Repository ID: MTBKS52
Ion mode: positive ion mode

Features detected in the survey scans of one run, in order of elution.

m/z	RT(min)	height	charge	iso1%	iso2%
111.043	0.92	5.4e1	-	-	-
115.037	0.93	2.9e1	-	-	-
489.187	0.94	5.5e1	-	-	-
448.170	0.94	3.8e1	-	-	-
1080.270	0.95	4.3e1	-	-	-
136.063	0.95	4.2e1	-	-	-
1054.308	0.95	3.9e1	-	-	-
514.127	0.95	3.5e1	-	-	-
204.086	0.95	3.1e1	-	-	-
189.040	0.95	2.7e1	-	-	-
106.051	0.95	1.2e1	-	-	-
247.050	0.96	5.2e1	-	-	-
836.126	0.96	5.2e1	-	-	-
364.061	0.96	4.4e1	-	-	-
541.639	0.96	4.1e1	-	-	-
1125.765	0.96	2.5e1	-	-	-
525.658	0.96	2.4e1	-	-	-
775.143	0.96	4.3e1	-	-	-
777.119	0.96	3.1e1	-	-	-
776.102	0.97	4.3e1	-	-	-
134.046	0.97	4.0e1	-	-	-
146.091	0.97	3.2e1	-	-	-
247.043	0.99	4.3e1	-	-	-
486.043	0.99	3.1e1	-	-	-
324.013	0.99	2.5e1	-	-	-
875.079	0.99	1.7e1	-	-	-
495.018	1.00	5.4e1	-	-	-
157.010	1.00	2.4e1	-	-	-
141.962	1.00	2.0e1	-	-	-
130.046	1.01	5.5e1	-	-	-
494.015	1.01	3.0e1	-	-	-
210.943	1.01	1.6e1	-	-	-
102.055	1.01	1.4e1	-	-	-
535.059	1.01	9.1e0	-	-	-
554.945	1.01	1.8e1	-	-	-
219.096	1.01	1.3e1	-	-	-
291.012	1.01	1.1e1	-	-	-
230.992	1.03	2.0e1	-	-	-
148.059	1.04	5.6e1	-	-	-
134.041	1.04	1.2e1	-	-	-
348.074	1.06	3.2e1	-	-	-
233.981	1.07	1.6e1	-	-	-
247.967	1.07	9.1e0	-	-	-
229.971	1.08	2.1e1	-	-	-
286.925	1.08	1.7e1	-	-	-
139.043	1.09	1.7e1	-	-	-
349.984	1.09	9.1e0	-	-	-
113.962	1.10	2.2e1	-	-	-
334.959	1.10	1.3e1	-	-	-
322.968	1.11	4.3e1	-	-	-
159.951	1.11	1.4e1	-	-	-
105.109	1.11	9.1e0	-	-	-
205.950	1.12	4.4e1	-	-	-
275.989	1.12	3.3e1	-	-	-
101.022	1.12	1.0e1	-	-	-
325.051	1.13	2.6e1	-	-	-
158.960	1.13	1.8e1	-	-	-
148.058	1.14	4.1e1	-	-	-
141.961	1.15	3.5e1	-	-	-
127.038	1.15	1.5e1	-	-	-
114.971	1.17	1.5e1	-	-	-
143.034	1.18	9.1e0	-	-	-
202.956	1.18	1.3e1	-	-	-
148.062	1.22	3.0e1	-	-	-
157.017	1.23	1.4e1	-	-	-
495.015	1.26	1.4e1	-	-	-
135.939	1.26	1.1e1	-	-	-
397.048	1.27	1.7e1	-	-	-
130.043	1.27	1.6e1	-	-	-
193.930	1.27	9.1e0	-	-	-
219.095	1.29	3.4e1	-	-	-
350.067	1.29	2.3e1	-	-	-
130.051	1.29	2.3e1	-	-	-
127.039	1.29	2.1e1	-	-	-
189.039	1.30	1.8e1	-	-	-
101.023	1.30	9.3e0	-	-	-
129.022	1.31	9.1e0	-	-	-
275.994	1.32	4.1e1	-	-	-
143.958	1.32	3.2e1	-	-	-
124.042	1.32	2.2e1	-	-	-
242.992	1.34	3.4e1	-	-	-
128.952	1.36	4.1e1	-	-	-
229.158	1.36	1.0e1	-	-	-
465.978	1.40	1.2e1	-	-	-
143.957	1.40	2.6e1	-	-	-
130.966	1.41	3.9e1	-	-	-
104.106	1.41	2.4e1	-	-	-
133.031	1.42	5.5e1	-	-	-
115.041	1.44	9.1e0	-	-	-
118.083	1.46	1.0e1	-	-	-
141.018	1.47	3.4e1	-	-	-
222.061	1.48	6.1e1	-	-	-
113.023	1.48	4.4e1	-	-	-
143.033	1.48	3.9e1	-	-	-
125.022	1.48	3.3e1	-	-	-
451.988	1.48	2.4e1	-	-	-
263.007	1.48	1.1e1	-	-	-
187.109	1.49	1.6e1	-	-	-
111.009	1.50	4.8e1	-	-	-
147.028	1.50	3.7e1	-	-	-
